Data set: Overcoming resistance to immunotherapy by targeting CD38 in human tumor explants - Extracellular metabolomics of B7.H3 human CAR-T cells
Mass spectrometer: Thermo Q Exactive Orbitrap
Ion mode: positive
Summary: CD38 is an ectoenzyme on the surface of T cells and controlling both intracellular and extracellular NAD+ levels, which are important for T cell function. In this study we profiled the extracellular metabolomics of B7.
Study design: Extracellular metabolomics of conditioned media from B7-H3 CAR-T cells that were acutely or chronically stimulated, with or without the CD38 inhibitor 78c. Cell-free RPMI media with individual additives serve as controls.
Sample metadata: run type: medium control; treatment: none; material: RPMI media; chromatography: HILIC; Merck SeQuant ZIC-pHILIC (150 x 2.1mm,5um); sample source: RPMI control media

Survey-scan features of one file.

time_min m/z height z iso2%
0.20 98.071 1.6e6 - -
0.20 103.087 1.4e6 - -
0.28 85.076 1.9e6 - -
0.50 126.103 6.1e5 - -
0.50 111.092 4.3e5 - -
0.50 153.114 3.9e5 - -
0.52 98.071 1.2e6 - -
0.52 101.071 8.5e5 - -
0.52 102.066 4.1e5 - -
0.58 85.076 3.2e6 - -
0.58 103.087 1.3e6 - -
0.72 103.087 1.2e6 - -
0.72 126.103 5.1e5 - -
0.72 87.092 4.0e5 - -
0.74 119.082 3.8e5 - -
0.96 85.076 2.4e6 - -
0.96 103.087 9.8e5 - -
1.06 126.103 6.9e5 - -
1.06 111.092 5.2e5 - -
1.14 73.076 2.1e6 - -
1.14 140.082 1.5e6 - -
1.14 101.071 1.3e6 - -
1.14 97.076 7.7e5 - -
1.14 103.087 7.7e5 - -
1.14 102.066 7.0e5 - -
1.14 170.093 5.7e5 - -
1.14 145.097 5.3e5 - -
1.14 141.077 5.3e5 - -
1.14 117.066 4.8e5 - -
1.14 115.087 4.4e5 - -
1.14 116.082 4.2e5 - -
1.14 89.071 4.1e5 - -
1.14 87.055 3.9e5 - -
1.14 87.092 3.5e5 - -
1.14 142.098 3.4e5 - -
1.14 142.061 3.4e5 - -
1.14 144.113 3.2e5 - -
1.18 211.181 4.9e5 - -
1.20 119.082 5.3e5 - -
1.20 128.118 3.2e5 - -
1.22 126.103 5.8e5 - -
1.22 111.092 5.4e5 - -
1.36 98.071 1.9e6 - -
1.42 144.982 4.0e5 - -
1.46 137.082 1.2e6 - -
1.46 151.098 7.9e5 - -
1.46 154.098 6.9e5 - -
1.46 136.087 6.6e5 - -
1.46 138.066 5.7e5 - -
1.46 179.093 5.3e5 - -
1.46 149.082 5.3e5 - -
1.46 167.093 5.2e5 - -
1.46 163.098 5.2e5 - -
1.46 155.093 4.6e5 - -
1.46 193.109 4.5e5 - -
1.46 169.109 4.3e5 - -
1.46 181.109 3.9e5 - -
1.46 153.077 3.7e5 - -
1.46 168.113 3.6e5 - -
1.46 123.067 3.6e5 - -
1.46 165.077 3.6e5 - -
1.46 197.104 3.3e5 - -
1.46 194.104 3.2e5 - -
1.60 85.076 3.0e6 - -
1.60 103.087 1.3e6 - -
1.60 637.306 1.3e6 1 -
1.60 621.311 1.2e6 1 -
1.60 801.553 9.8e5 1 -
1.60 119.082 6.0e5 - -
1.62 663.454 3.4e6 1 12
1.62 638.337 2.5e6 1 9
1.62 934.641 1.1e6 1 20
1.62 702.214 5.8e5 - -
1.62 531.275 4.6e5 - -
1.62 703.214 4.4e5 1 -
1.62 548.302 3.8e5 1 -
1.63 680.480 3.5e6 1 11
1.63 391.285 2.6e6 - -
1.63 371.101 8.5e5 1 16
1.63 554.176 6.8e5 1 32
1.63 684.203 6.1e5 1 43
1.63 776.232 4.7e5 1 56
1.63 759.222 4.4e5 - -
1.63 732.551 4.1e5 1 -
1.63 630.192 3.7e5 - -
1.63 463.131 3.3e5 - -
1.65 389.112 7.0e5 1 -
1.65 504.323 6.8e5 1 -
1.67 836.615 6.3e5 1 -
1.67 600.469 4.2e5 - -
1.67 678.479 4.1e5 1 -
1.67 634.453 3.7e5 1 -
1.69 628.183 2.6e6 1 -
1.69 786.601 1.6e6 1 -
1.69 808.585 1.6e6 1 -
1.69 486.347 1.6e6 1 -
1.69 760.585 1.4e6 1 -
1.69 399.251 1.4e6 1 -
1.69 714.606 1.3e6 1 -
1.69 810.599 1.3e6 1 -
1.69 686.574 1.1e6 1 -
1.69 703.575 1.1e6 1 12
1.69 369.352 1.0e6 1 91
1.69 834.601 9.5e5 1 -
1.69 422.348 8.1e5 1 -
1.69 806.570 8.1e5 1 -
1.69 223.064 7.7e5 - -
1.69 566.303 7.5e5 1 -
1.69 758.569 7.4e5 1 -
1.69 468.390 7.3e5 1 -
1.69 782.569 6.7e5 1 -
1.69 784.585 6.6e5 1 -
1.69 387.311 6.5e5 1 -
1.69 297.082 6.4e5 - -
1.69 758.221 6.0e5 - -
1.69 424.364 5.8e5 - -
1.69 512.417 5.7e5 1 -
1.69 427.303 5.4e5 - -
1.69 390.321 5.4e5 - -
1.69 832.586 4.9e5 1 -
1.69 388.379 4.8e5 - -
1.69 556.442 4.6e5 1 -
1.69 460.294 4.5e5 - -
1.69 811.668 4.5e5 1 -
1.69 420.332 4.3e5 - -
1.69 380.337 4.3e5 - -
1.69 722.506 4.0e5 1 -
1.69 742.637 3.8e5 - -
1.69 766.530 3.8e5 1 -
1.69 546.401 3.7e5 - -
1.69 450.380 3.6e5 - -
1.69 487.281 3.5e5 - -
1.69 313.274 3.5e5 - -
1.69 590.427 3.4e5 - -
1.69 688.521 3.3e5 - -
1.69 810.557 3.2e5 - -
1.69 438.379 3.2e5 - -
1.71 452.284 3.9e5 - -
1.73 355.284 7.7e5 - -
1.73 701.559 4.7e5 1 -
1.73 584.243 4.6e5 1 -
1.73 415.235 3.4e5 - -
1.75 770.502 5.5e5 1 -
1.75 357.147 5.4e5 - -
1.75 343.132 5.0e5 - -
1.75 743.278 4.6e5 - -
1.75 373.295 4.1e5 - -
1.77 281.138 3.4e6 1 -
1.77 536.213 2.8e6 1 -
1.77 135.080 2.1e6 1 -
1.77 387.193 2.0e6 1 -
1.77 362.290 1.7e6 - -
1.77 458.235 1.6e6 1 -
1.77 484.191 1.5e6 1 -
1.77 327.008 1.3e6 - -
1.77 345.264 1.2e6 1 -
1.77 327.232 1.2e6 1 -
1.77 453.168 1.2e6 1 -
1.77 343.154 1.1e6 - -
1.77 367.246 1.1e6 - -
1.77 397.201 8.4e5 1 -
1.77 295.118 7.9e5 - -
1.77 535.216 6.8e5 - -
1.77 519.186 5.9e5 - -
1.77 345.242 5.8e5 - -
1.77 442.211 4.2e5 - -
1.77 404.219 4.1e5 - -
1.77 440.212 3.9e5 - -
1.79 380.280 7.3e5 - -
1.79 303.232 5.7e5 - -
1.79 369.263 4.6e5 - -
1.79 271.227 4.2e5 - -
1.79 385.235 4.0e5 - -
1.81 85.076 3.5e6 - -
1.81 570.356 1.5e6 - -
1.81 107.086 5.9e5 - -
1.81 341.232 4.3e5 - -
1.81 404.301 3.4e5 - -
1.83 118.065 3.5e6 1 -
1.83 460.270 2.3e6 1 -
1.83 105.034 1.7e6 - -
1.83 441.208 1.5e6 - -
1.83 524.373 1.2e6 1 -
1.83 329.005 1.1e6 - -
1.83 360.181 1.0e6 - -
1.83 459.251 9.9e5 - -
1.83 319.227 8.4e5 - -
1.83 473.265 7.7e5 - -
1.83 383.219 7.5e5 1 -
1.83 546.356 7.1e5 - -
1.83 500.278 6.8e5 - -
1.83 325.216 6.6e5 1 -
1.83 518.276 6.0e5 1 -
1.83 301.216 5.7e5 - -
1.83 634.375 5.3e5 - -
1.83 330.264 4.6e5 - -
1.83 321.242 4.6e5 - -
1.83 279.232 4.6e5 - -
1.83 171.138 4.5e5 - -
1.83 331.002 4.2e5 - -
